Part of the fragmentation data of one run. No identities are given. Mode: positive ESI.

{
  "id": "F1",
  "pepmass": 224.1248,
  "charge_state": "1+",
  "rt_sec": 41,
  "ms2": [[77.037, 100], [51.023, 78], [91.052, 51], [65.037, 29], [65.016, 20], [163.880, 19], [106.063, 17], [78.046, 10], [53.040, 10], [51.940, 6], [112.885, 2]]
}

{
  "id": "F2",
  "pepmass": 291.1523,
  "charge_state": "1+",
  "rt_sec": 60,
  "ms2": [[77.038, 100], [51.023, 17], [68.024, 13], [81.043, 10], [70.038, 9], [144.055, 9], [70.046, 8], [55.016, 6], [106.042, 6], [86.071, 6], [59.049, 6], [65.037, 6], [161.083, 5], [96.052, 5], [146.069, 5], [117.043, 5], [119.063, 5], [93.040, 5], [105.037, 5], [78.044, 4], [128.047, 4], [72.064, 4], [116.048, 4], [121.062, 4], [98.930, 4], [79.027, 4], [88.075, 4], [68.049, 4], [79.047, 4], [103.052, 4], [107.042, 4], [69.007, 3], [124.068, 3], [186.075, 3], [93.054, 3], [118.047, 3]]
}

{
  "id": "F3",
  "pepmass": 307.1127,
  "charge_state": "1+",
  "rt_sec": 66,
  "ms2": [[77.029, 100], [119.047, 20], [163.074, 13], [93.052, 13], [118.056, 13], [70.949, 2]]
}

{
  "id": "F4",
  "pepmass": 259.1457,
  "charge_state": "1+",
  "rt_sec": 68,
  "ms2": [[55.048, 100], [71.051, 78], [88.012, 56], [72.039, 20], [56.051, 19], [56.030, 18], [85.995, 18], [52.932, 11], [59.981, 11], [83.074, 11], [55.021, 10], [72.988, 10], [188.021, 9], [90.006, 8], [74.983, 8], [62.007, 6], [61.000, 6], [74.927, 6], [146.073, 6], [73.017, 5], [55.013, 5], [205.046, 4], [67.046, 3]]
}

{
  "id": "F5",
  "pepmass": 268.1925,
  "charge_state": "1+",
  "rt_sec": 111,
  "ms2": [[167.072, 100], [168.079, 72], [118.064, 69], [77.038, 63], [91.053, 54], [80.048, 43], [65.038, 29], [107.058, 28], [117.055, 23], [169.082, 22], [128.057, 21], [66.046, 20], [182.096, 18], [129.067, 18], [51.021, 16], [181.072, 14], [115.053, 13], [79.053, 12], [93.056, 12], [78.041, 11], [166.066, 10], [155.082, 9], [92.057, 9], [127.051, 9], [139.053, 9], [183.093, 8], [89.037, 8], [106.063, 8], [90.047, 7], [140.051, 6], [142.072, 5], [143.070, 5], [64.029, 5], [104.048, 4], [119.070, 4], [130.070, 4]]
}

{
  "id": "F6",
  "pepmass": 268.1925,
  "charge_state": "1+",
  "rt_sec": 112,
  "ms2": [[118.051, 100], [167.055, 92], [77.029, 57], [91.043, 54], [168.061, 42], [128.048, 34], [166.046, 32], [115.041, 32], [182.074, 29], [65.031, 26], [117.043, 23], [107.049, 22], [66.039, 19], [129.054, 15], [142.054, 15], [80.039, 14], [183.075, 13], [181.050, 13], [154.051, 13], [92.052, 12], [139.036, 11], [140.037, 10], [78.034, 10], [90.036, 10], [104.036, 9], [143.053, 8], [106.051, 8], [90.023, 8], [169.068, 8], [130.049, 8], [93.046, 7], [103.027, 7], [51.018, 7], [127.041, 7], [119.052, 7], [79.044, 5]]
}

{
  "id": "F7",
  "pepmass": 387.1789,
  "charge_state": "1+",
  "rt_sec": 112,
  "ms2": [[105.058, 100], [79.046, 55], [77.030, 40], [103.043, 15], [106.060, 9], [91.044, 6], [51.017, 4], [104.046, 3], [78.034, 2]]
}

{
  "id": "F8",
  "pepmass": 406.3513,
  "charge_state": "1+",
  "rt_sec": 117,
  "ms2": [[70.057, 100], [57.063, 28], [55.048, 18], [68.041, 14], [86.085, 14], [58.057, 13], [55.035, 10], [56.051, 9], [72.072, 8], [71.060, 7], [56.040, 6], [98.961, 6], [370.306, 6], [58.065, 6], [98.084, 6], [79.044, 5], [196.920, 5], [102.077, 5], [159.078, 4], [86.049, 4], [166.050, 3], [114.074, 2]]
}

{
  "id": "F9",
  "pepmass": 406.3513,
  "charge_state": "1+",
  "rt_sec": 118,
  "ms2": [[70.057, 100], [57.063, 73], [58.057, 21], [88.064, 12], [73.043, 9], [56.043, 8], [55.047, 8], [69.059, 7], [57.025, 7], [141.128, 7], [71.059, 6], [94.055, 6], [86.054, 5], [68.040, 4], [87.090, 4], [102.075, 4], [67.048, 3]]
}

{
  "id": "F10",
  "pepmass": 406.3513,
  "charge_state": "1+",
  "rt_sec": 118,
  "ms2": [[70.057, 100], [57.063, 78], [102.082, 24], [71.075, 14], [88.065, 14], [234.287, 13], [59.067, 9], [114.077, 8], [89.068, 7], [211.196, 6], [68.039, 5], [71.060, 4], [103.080, 4], [58.060, 2]]
}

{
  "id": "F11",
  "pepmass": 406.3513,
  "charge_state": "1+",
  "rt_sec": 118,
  "ms2": [[70.057, 100], [57.064, 77], [58.059, 39], [88.062, 17], [79.046, 15], [89.065, 13], [71.061, 12], [102.077, 11], [386.852, 10], [280.345, 8], [56.040, 6], [89.052, 6], [86.085, 5], [82.050, 5], [68.044, 4], [177.843, 3], [222.178, 3], [146.097, 2]]
}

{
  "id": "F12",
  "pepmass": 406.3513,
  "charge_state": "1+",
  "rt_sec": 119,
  "ms2": [[70.057, 100], [57.064, 41], [55.048, 11], [58.058, 9], [71.058, 9], [143.043, 8], [74.049, 8], [88.068, 8], [63.055, 5], [71.076, 4], [110.055, 3], [102.082, 3], [69.023, 2], [167.911, 2]]
}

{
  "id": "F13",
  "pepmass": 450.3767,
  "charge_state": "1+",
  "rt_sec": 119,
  "ms2": [[70.056, 100], [57.063, 53], [84.071, 22], [58.058, 19], [72.070, 10], [88.066, 9], [86.049, 8], [68.040, 7], [57.025, 7], [55.046, 7], [114.080, 7], [71.059, 6], [56.052, 6], [245.061, 5], [222.046, 5], [272.059, 4], [404.220, 4], [121.052, 4], [229.004, 4], [252.127, 4], [86.084, 3], [133.098, 2]]
}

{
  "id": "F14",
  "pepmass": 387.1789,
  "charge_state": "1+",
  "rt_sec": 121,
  "ms2": [[105.057, 100], [77.030, 47], [79.045, 43], [103.042, 19], [80.049, 8], [91.043, 8], [106.062, 6], [78.033, 3], [104.042, 2], [51.018, 2]]
}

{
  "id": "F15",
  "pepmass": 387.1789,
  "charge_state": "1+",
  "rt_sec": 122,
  "ms2": [[105.059, 100], [77.030, 56], [79.046, 50], [103.042, 16], [106.062, 10], [91.044, 6], [80.049, 5], [78.032, 4], [54.035, 4], [53.030, 3], [66.040, 3], [104.046, 2]]
}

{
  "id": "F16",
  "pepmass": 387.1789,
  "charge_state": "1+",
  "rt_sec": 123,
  "ms2": [[105.058, 100], [77.030, 37], [79.046, 27], [103.044, 11], [106.060, 8], [91.045, 8], [104.046, 4], [65.032, 4], [51.018, 3]]
}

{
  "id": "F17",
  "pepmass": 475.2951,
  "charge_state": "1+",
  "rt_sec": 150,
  "ms2": [[57.079, 100], [77.053, 27], [251.094, 18], [91.071, 14], [95.065, 11], [153.095, 11], [175.045, 7], [132.114, 6], [117.090, 6], [157.028, 5], [58.085, 5], [152.086, 5], [104.084, 5], [151.081, 4], [105.086, 4], [252.164, 4], [78.056, 4], [147.140, 3], [252.100, 3], [148.153, 3], [97.082, 3], [93.085, 3], [55.066, 3], [215.060, 2], [106.093, 2], [215.129, 2]]
}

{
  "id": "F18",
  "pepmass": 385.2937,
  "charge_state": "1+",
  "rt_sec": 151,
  "ms2": [[55.064, 100], [67.067, 93], [69.082, 67], [95.101, 50], [79.069, 46], [81.086, 45], [77.052, 24], [91.070, 19], [56.068, 14], [82.087, 13], [53.049, 12], [57.081, 9], [105.087, 9], [55.028, 9], [71.062, 8], [93.083, 8], [273.942, 5], [68.070, 5], [65.050, 5], [78.061, 5], [83.101, 5], [88.036, 5], [110.124, 4], [107.106, 4], [119.104, 4], [88.089, 4], [300.209, 4], [66.056, 4], [94.087, 3], [184.139, 3], [245.231, 3], [118.098, 3], [97.107, 3], [120.100, 3], [262.762, 3], [85.081, 3]]
}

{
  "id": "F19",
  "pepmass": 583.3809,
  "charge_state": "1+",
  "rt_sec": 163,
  "ms2": [[89.058, 100], [57.072, 51], [55.052, 38], [100.051, 27], [211.073, 24], [220.097, 23], [71.011, 21], [279.189, 20], [188.114, 15], [75.041, 13], [181.970, 13], [174.132, 12], [85.025, 11], [168.076, 11], [181.118, 6], [120.078, 6], [193.087, 6], [339.143, 4], [134.103, 3]]
}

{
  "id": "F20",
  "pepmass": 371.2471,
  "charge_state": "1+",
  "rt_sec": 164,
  "ms2": [[339.186, 100], [340.190, 27], [157.088, 16], [184.111, 12], [325.165, 11], [182.097, 7], [341.192, 6], [158.093, 4], [156.078, 3], [185.113, 3], [198.126, 3], [311.157, 2], [167.070, 2]]
}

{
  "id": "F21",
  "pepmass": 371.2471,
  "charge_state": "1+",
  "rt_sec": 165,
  "ms2": [[339.185, 100], [340.188, 24], [184.111, 14], [157.088, 11], [325.165, 9], [182.096, 9], [158.093, 7], [326.171, 3], [341.194, 3], [156.083, 2], [185.117, 2]]
}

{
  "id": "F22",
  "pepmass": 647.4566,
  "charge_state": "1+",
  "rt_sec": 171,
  "ms2": [[57.070, 100], [147.115, 42], [235.049, 32], [95.048, 10], [291.108, 8], [148.116, 6], [236.050, 6], [119.083, 6], [141.009, 5], [58.074, 5], [105.068, 5], [77.036, 4], [132.090, 4], [91.052, 4], [133.098, 3], [159.019, 3], [285.142, 3], [377.982, 2], [107.084, 2], [161.129, 2], [217.048, 2]]
}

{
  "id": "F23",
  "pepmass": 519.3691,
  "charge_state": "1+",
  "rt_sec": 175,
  "ms2": [[57.069, 100], [250.061, 64], [156.020, 27], [251.065, 9], [174.028, 8], [147.115, 7], [77.038, 5], [58.071, 5], [138.009, 4], [91.056, 3], [104.058, 3], [198.123, 3], [175.027, 3], [461.497, 3], [252.068, 2], [148.122, 2], [215.025, 2]]
}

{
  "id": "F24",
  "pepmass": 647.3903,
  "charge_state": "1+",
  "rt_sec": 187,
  "ms2": [[69.033, 100], [105.069, 38], [175.128, 31], [520.108, 21], [566.375, 20], [83.046, 18], [102.088, 16], [91.055, 15], [53.002, 15], [93.076, 13], [326.139, 11], [333.186, 8], [292.120, 8], [515.266, 7], [371.236, 6], [347.199, 6], [103.051, 5]]
}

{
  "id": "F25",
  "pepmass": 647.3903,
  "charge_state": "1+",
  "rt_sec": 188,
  "ms2": [[70.063, 100], [57.070, 51], [105.067, 50], [381.351, 36], [149.022, 35], [101.018, 34], [94.063, 33], [106.069, 32], [225.198, 28], [153.132, 27], [71.044, 26], [95.048, 25], [463.192, 23], [119.047, 20], [121.073, 19], [183.091, 18], [119.078, 18], [282.276, 14], [86.094, 12], [321.127, 11], [380.116, 10], [129.050, 9], [340.290, 9], [300.279, 9], [564.270, 8], [387.274, 8], [481.293, 7], [119.059, 4]]
}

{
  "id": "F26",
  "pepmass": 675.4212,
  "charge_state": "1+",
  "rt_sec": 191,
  "ms2": [[174.129, 100], [57.024, 71], [70.065, 55], [95.085, 53], [134.095, 33], [222.110, 29], [506.184, 27], [118.062, 26], [516.301, 24], [220.099, 24], [132.078, 23], [119.047, 23], [499.245, 20], [105.065, 20], [235.099, 18], [417.220, 17], [302.085, 14], [119.083, 13], [358.183, 12], [121.063, 11], [403.208, 11], [115.100, 4], [410.167, 3]]
}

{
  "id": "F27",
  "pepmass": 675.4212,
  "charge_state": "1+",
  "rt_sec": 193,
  "ms2": [[174.124, 100], [70.063, 89], [118.061, 48], [73.064, 41], [289.116, 40], [99.109, 37], [67.052, 33], [105.050, 31], [105.073, 30], [59.034, 29], [240.117, 24], [412.165, 23], [93.066, 20], [119.047, 19], [256.121, 18], [115.922, 17], [350.132, 14], [426.174, 13], [78.043, 7], [483.468, 4]]
}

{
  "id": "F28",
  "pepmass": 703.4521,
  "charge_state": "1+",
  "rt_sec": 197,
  "ms2": [[57.068, 100], [55.052, 83], [441.160, 63], [92.053, 63], [703.451, 63], [111.039, 61], [119.086, 59], [174.121, 50], [107.084, 50], [383.141, 48], [251.033, 44], [327.084, 43], [135.081, 42], [83.045, 40], [196.090, 37], [289.058, 36], [593.310, 36], [363.204, 32], [663.515, 32], [502.271, 28], [403.187, 27], [195.086, 27], [289.145, 27], [133.100, 27], [384.130, 26], [482.348, 26], [418.148, 24], [345.142, 24], [83.010, 23], [131.081, 22], [633.370, 16], [399.789, 16], [536.213, 16], [77.014, 14], [254.126, 13], [126.088, 13]]
}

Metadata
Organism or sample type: Antarctic bacteria
Instrument: Agilent QTOF
Sample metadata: medium: ES
Study: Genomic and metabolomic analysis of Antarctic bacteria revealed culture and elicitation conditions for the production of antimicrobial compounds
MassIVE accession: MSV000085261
